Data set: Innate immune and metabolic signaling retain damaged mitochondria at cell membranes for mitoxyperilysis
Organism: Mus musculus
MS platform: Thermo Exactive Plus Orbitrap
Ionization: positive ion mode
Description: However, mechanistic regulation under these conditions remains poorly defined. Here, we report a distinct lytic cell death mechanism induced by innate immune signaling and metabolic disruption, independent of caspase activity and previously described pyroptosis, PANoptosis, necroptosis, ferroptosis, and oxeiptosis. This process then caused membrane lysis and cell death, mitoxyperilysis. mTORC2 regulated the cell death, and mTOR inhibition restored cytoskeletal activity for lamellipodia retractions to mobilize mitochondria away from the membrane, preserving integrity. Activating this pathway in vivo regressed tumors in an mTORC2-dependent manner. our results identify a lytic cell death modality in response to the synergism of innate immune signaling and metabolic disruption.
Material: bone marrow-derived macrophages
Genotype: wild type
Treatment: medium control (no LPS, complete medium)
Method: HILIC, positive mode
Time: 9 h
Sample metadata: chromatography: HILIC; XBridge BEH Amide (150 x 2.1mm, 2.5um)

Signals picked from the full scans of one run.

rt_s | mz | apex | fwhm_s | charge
395 | 188.1411 | 1.2e6 | 16 | 1
395 | 203.1388 | 5.2e5 | 18 | -
395 | 351.2422 | 4.9e5 | 23 | 3
395 | 158.1368 | 3.7e5 | 132 | -
395 | 168.9541 | 2.9e5 | 18 | -
395 | 123.1166 | 2.5e5 | 35 | -
397 | 210.1962 | 1.2e6 | 158 | -
397 | 114.1106 | 3.5e5 | 162 | -
397 | 227.1750 | 3.2e5 | 48 | -
397 | 187.0939 | 2.9e5 | 32 | -
400 | 125.0818 | 1.2e6 | 9 | -
402 | 165.0769 | 2.5e6 | 44 | -
402 | 156.0766 | 2.0e6 | 9 | -
402 | 119.0815 | 7.5e5 | 41 | -
402 | 72.0444 | 6.8e5 | 32 | -
402 | 109.0634 | 3.6e5 | 78 | -
406 | 134.0711 | 8.5e5 | 18 | -
406 | 147.0789 | 4.5e5 | 18 | -
406 | 109.0759 | 3.8e5 | 14 | -
409 | 161.0820 | 3.7e6 | 42 | 1
409 | 202.1085 | 2.6e6 | 42 | -
409 | 125.0824 | 2.6e6 | 23 | 1
409 | 269.2468 | 1.7e6 | 44 | 1
409 | 165.1133 | 6.6e5 | 88 | -
409 | 238.1544 | 6.3e5 | 30 | -
409 | 265.2519 | 5.6e5 | 46 | 1
409 | 299.2935 | 4.5e5 | 44 | 1
409 | 177.1133 | 4.4e5 | 39 | -
409 | 152.0453 | 3.7e5 | 18 | -
409 | 237.2207 | 3.0e5 | 44 | -
411 | 137.0947 | 2.9e6 | 44 | -
411 | 138.1025 | 1.3e6 | 46 | -
411 | 164.1010 | 1.2e6 | 44 | -
411 | 295.2623 | 4.1e5 | 46 | -
411 | 282.1804 | 2.9e5 | 46 | -
413 | 134.0810 | 8.7e5 | 28 | -
416 | 101.0345 | 3.1e6 | 53 | 1
416 | 243.1347 | 4.2e5 | 42 | -
416 | 142.0610 | 3.9e5 | 81 | -
416 | 116.0705 | 3.3e5 | 81 | -
416 | 182.0922 | 2.8e5 | 46 | -
418 | 94.0525 | 3.6e6 | 9 | -
418 | 68.0495 | 2.7e6 | 25 | -
418 | 112.0504 | 2.5e6 | 44 | -
418 | 97.0760 | 2.4e6 | 46 | 1
418 | 112.0630 | 1.8e6 | 9 | -
418 | 120.0556 | 1.7e6 | 44 | -
418 | 74.0600 | 1.7e6 | 46 | -
418 | 149.0946 | 1.6e6 | 44 | -
418 | 100.0392 | 1.4e6 | 9 | -
418 | 138.0661 | 1.3e6 | 46 | 1
418 | 140.0579 | 1.3e6 | 9 | -
418 | 145.1222 | 1.2e6 | 46 | 1
418 | 115.0501 | 9.3e5 | 46 | -
418 | 121.0634 | 8.5e5 | 46 | -
418 | 125.0708 | 7.4e5 | 28 | -
418 | 83.0495 | 7.0e5 | 35 | -
418 | 69.0448 | 6.9e5 | 44 | -
418 | 79.0290 | 6.5e5 | 44 | -
418 | 66.0339 | 5.4e5 | 25 | -
418 | 111.0791 | 5.3e5 | 9 | -
418 | 126.0934 | 4.6e5 | 41 | -
418 | 166.1086 | 4.6e5 | 21 | -
418 | 101.0596 | 4.3e5 | 44 | -
418 | 109.1011 | 4.2e5 | 28 | -
418 | 109.0759 | 4.1e5 | 32 | -
418 | 84.0443 | 3.9e5 | 30 | -
418 | 197.1031 | 3.7e5 | 25 | -
418 | 97.0396 | 3.6e5 | 41 | -
418 | 153.0769 | 3.5e5 | 46 | -
418 | 111.0552 | 3.5e5 | 23 | -
418 | 203.1119 | 3.0e5 | 28 | -
418 | 143.1065 | 2.7e5 | 101 | -
420 | 82.0482 | 1.8e6 | 23 | -
420 | 124.0506 | 1.3e6 | 28 | -
420 | 162.0898 | 6.0e5 | 44 | -
420 | 123.0430 | 2.6e5 | 37 | -
420 | 86.0599 | 2.5e5 | 164 | -
422 | 346.2213 | 1.1e6 | 25 | 1
429 | 199.0170 | 3.0e5 | 35 | -
436 | 125.0838 | 2.5e6 | 42 | -
436 | 150.1024 | 1.6e6 | 46 | -
436 | 151.0977 | 1.2e6 | 67 | 1
436 | 124.0507 | 1.1e6 | 12 | -
436 | 119.0855 | 4.8e5 | 88 | -
436 | 126.0934 | 3.8e5 | 16 | -
439 | 104.0705 | 3.5e6 | 19 | 1
439 | 488.2999 | 1.1e6 | 19 | 1
439 | 126.8951 | 4.2e5 | 16 | -
439 | 124.8971 | 4.2e5 | 16 | -
441 | 460.2685 | 1.7e6 | 23 | 1
441 | 415.2104 | 1.5e6 | 21 | 1
441 | 102.1277 | 9.9e5 | 199 | -
441 | 312.2888 | 7.9e5 | 95 | -
441 | 432.2371 | 5.6e5 | 21 | 1
441 | 537.2591 | 4.7e5 | 19 | 1
443 | 194.1538 | 4.9e5 | 28 | -
443 | 117.1102 | 3.8e5 | 176 | -
443 | 140.1262 | 3.7e5 | 204 | -
443 | 75.0934 | 3.5e5 | 188 | -
446 | 178.1086 | 6.5e5 | 67 | -
446 | 217.1193 | 5.3e5 | 23 | -
446 | 206.1034 | 4.5e5 | 67 | -
446 | 192.1242 | 4.0e5 | 72 | -
446 | 169.1083 | 3.8e5 | 19 | -
446 | 194.1035 | 3.6e5 | 12 | -
446 | 164.0929 | 3.3e5 | 60 | -
446 | 102.0661 | 3.3e5 | 30 | -
446 | 127.0613 | 2.6e5 | 42 | -
448 | 135.0790 | 2.7e6 | 14 | -
448 | 94.0525 | 2.3e6 | 21 | -
448 | 68.0495 | 2.0e6 | 14 | -
448 | 112.0630 | 1.3e6 | 12 | -
448 | 100.0392 | 1.0e6 | 14 | -
448 | 140.0579 | 5.9e5 | 14 | -
448 | 128.0817 | 3.6e5 | 30 | -
448 | 111.0790 | 3.1e5 | 28 | -
448 | 141.0907 | 2.8e5 | 12 | -
450 | 72.0682 | 3.2e6 | 14 | -
450 | 98.0474 | 2.9e6 | 23 | 1
450 | 112.0504 | 2.7e6 | 12 | -
450 | 120.0556 | 1.4e6 | 39 | -
450 | 156.0767 | 1.3e6 | 39 | -
450 | 149.0946 | 1.2e6 | 12 | 1
450 | 96.0555 | 7.4e5 | 14 | -
450 | 96.0681 | 6.6e5 | 12 | -
450 | 79.0290 | 6.1e5 | 28 | -
450 | 162.0898 | 5.3e5 | 39 | -
450 | 108.0681 | 4.8e5 | 26 | -
450 | 111.0664 | 3.8e5 | 14 | -
450 | 82.0418 | 3.7e5 | 16 | -
450 | 141.0851 | 3.3e5 | 37 | -
450 | 126.0935 | 2.9e5 | 37 | -
453 | 124.0506 | 1.3e6 | 28 | -
453 | 83.0239 | 6.8e5 | 23 | -
453 | 797.5272 | 4.1e5 | 16 | 1
455 | 243.1823 | 1.8e6 | 23 | 2
455 | 339.2883 | 1.6e6 | 16 | 1
457 | 485.3577 | 1.2e6 | 23 | 1
457 | 521.3347 | 3.7e5 | 19 | 1
457 | 313.2728 | 3.7e5 | 14 | -
457 | 256.8499 | 3.4e5 | 19 | -
457 | 238.2272 | 2.7e5 | 113 | -
457 | 771.5114 | 2.4e5 | 14 | -
460 | 128.1181 | 2.4e5 | 81 | -
462 | 384.7709 | 8.8e5 | 23 | 2
462 | 196.1259 | 2.7e5 | 32 | -
464 | 125.0838 | 1.9e6 | 28 | -
464 | 157.1415 | 9.5e5 | 60 | -
464 | 119.0815 | 7.0e5 | 28 | -
464 | 168.0959 | 4.6e5 | 23 | -
464 | 124.1231 | 2.9e5 | 30 | -
469 | 129.0520 | 2.9e5 | 25 | -
473 | 109.0760 | 2.5e5 | 21 | -
476 | 195.1225 | 3.0e6 | 30 | -
476 | 240.1800 | 1.0e6 | 30 | 1
476 | 133.0858 | 2.8e5 | 35 | -
478 | 399.0262 | 1.5e6 | 16 | 1
478 | 753.0801 | 4.4e5 | 9 | -
478 | 377.0443 | 4.3e5 | 9 | -
478 | 122.0964 | 3.0e5 | 155 | -
480 | 175.0340 | 1.6e6 | 12 | -
483 | 177.1134 | 2.8e5 | 19 | -
485 | 90.0549 | 2.4e6 | 16 | -
485 | 151.0964 | 1.9e6 | 39 | 1
485 | 257.1854 | 1.1e6 | 61 | 1
485 | 168.1229 | 3.5e5 | 28 | -
485 | 196.1541 | 2.6e5 | 32 | -
490 | 161.0184 | 6.0e5 | 14 | -
492 | 208.1905 | 1.7e6 | 77 | 1
492 | 771.5114 | 1.0e6 | 9 | 1
492 | 577.5178 | 8.0e5 | 9 | 1
492 | 201.1595 | 7.4e5 | 12 | -
492 | 226.1434 | 6.5e5 | 16 | -
492 | 218.9695 | 4.1e5 | 7 | -
492 | 793.4937 | 4.0e5 | 12 | -
492 | 266.1356 | 3.5e5 | 14 | -
494 | 261.1302 | 2.2e6 | 21 | 1
494 | 239.1484 | 1.1e6 | 28 | 1
494 | 284.2060 | 6.8e5 | 16 | -
494 | 145.1698 | 6.1e5 | 63 | -
494 | 360.2371 | 4.9e5 | 68 | 1
494 | 215.1751 | 3.2e5 | 12 | -
497 | 183.1491 | 1.6e6 | 9 | -
497 | 437.1925 | 1.3e6 | 9 | 1
497 | 87.0916 | 1.3e6 | 100 | -
497 | 104.9923 | 7.1e5 | 31 | -
497 | 473.2638 | 6.8e5 | 24 | 1
497 | 309.1113 | 6.4e5 | 19 | -
497 | 107.9667 | 6.0e5 | 28 | -
497 | 104.1069 | 5.7e5 | 245 | -
497 | 316.2110 | 4.7e5 | 12 | -
497 | 736.5407 | 3.0e5 | 38 | 1
497 | 708.5088 | 2.8e5 | 33 | -
499 | 201.0886 | 5.6e5 | 125 | -
501 | 305.1563 | 1.2e6 | 14 | 1
501 | 283.1744 | 4.9e5 | 14 | -
501 | 300.2009 | 4.3e5 | 19 | -
501 | 117.1386 | 3.9e5 | 38 | -
501 | 258.1694 | 3.3e5 | 19 | -
